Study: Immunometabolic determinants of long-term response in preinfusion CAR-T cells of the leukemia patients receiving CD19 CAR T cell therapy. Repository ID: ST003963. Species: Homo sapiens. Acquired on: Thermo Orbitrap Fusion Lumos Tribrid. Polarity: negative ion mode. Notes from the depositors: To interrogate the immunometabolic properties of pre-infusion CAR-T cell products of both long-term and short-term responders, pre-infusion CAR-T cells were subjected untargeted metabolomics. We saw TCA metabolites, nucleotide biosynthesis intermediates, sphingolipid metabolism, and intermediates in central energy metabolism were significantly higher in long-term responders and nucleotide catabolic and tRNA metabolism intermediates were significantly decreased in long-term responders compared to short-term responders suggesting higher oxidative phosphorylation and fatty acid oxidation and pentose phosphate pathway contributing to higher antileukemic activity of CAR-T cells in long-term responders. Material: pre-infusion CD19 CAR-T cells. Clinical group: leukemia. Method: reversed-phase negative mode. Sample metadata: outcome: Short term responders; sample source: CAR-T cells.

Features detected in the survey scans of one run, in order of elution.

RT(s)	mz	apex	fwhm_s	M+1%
456	249.0158	8.6e4	41	-
456	207.0057	6.7e4	15	-
456	158.9790	5.9e4	16	-
456	475.0423	5.5e4	6	-
456	272.9974	2.6e5	40	-
456	296.9797	2.1e5	7	-
456	202.1188	8.9e4	7	-
456	248.0803	8.8e4	31	-
456	180.9902	8.7e4	10	-
456	213.0145	6.9e4	30	-
457	280.9857	2.9e5	31	-
457	271.0192	8.2e4	33	-
457	319.0391	8.0e4	50	-
457	291.0266	6.1e4	20	-
458	336.9930	3.0e5	36	-
458	295.0012	2.4e5	39	-
458	293.0037	1.7e5	55	-
458	178.9937	1.0e5	42	-
458	199.0000	7.1e4	26	-
458	310.9778	6.9e4	6	-
458	323.0139	3.6e5	64	-
458	315.0080	2.9e5	31	-
458	281.0031	2.8e5	44	-
458	369.0362	2.2e5	32	-
458	365.0243	2.0e5	35	-
458	245.0038	1.6e5	19	-
458	228.9902	1.5e5	31	-
458	209.0032	1.3e5	71	-
458	285.2077	1.1e5	6	-
458	190.9940	1.0e5	65	-
458	253.0103	9.1e4	48	-
458	259.0196	5.1e4	4	-
459	307.0193	2.0e5	31	-
459	202.0469	1.9e5	4	-
459	342.9837	1.8e5	8	-
459	353.0244	1.7e5	47	-
459	310.9953	1.7e5	46	-
459	319.0196	2.2e5	30	-
459	231.0056	1.7e5	45	-
459	383.0520	1.1e5	27	-
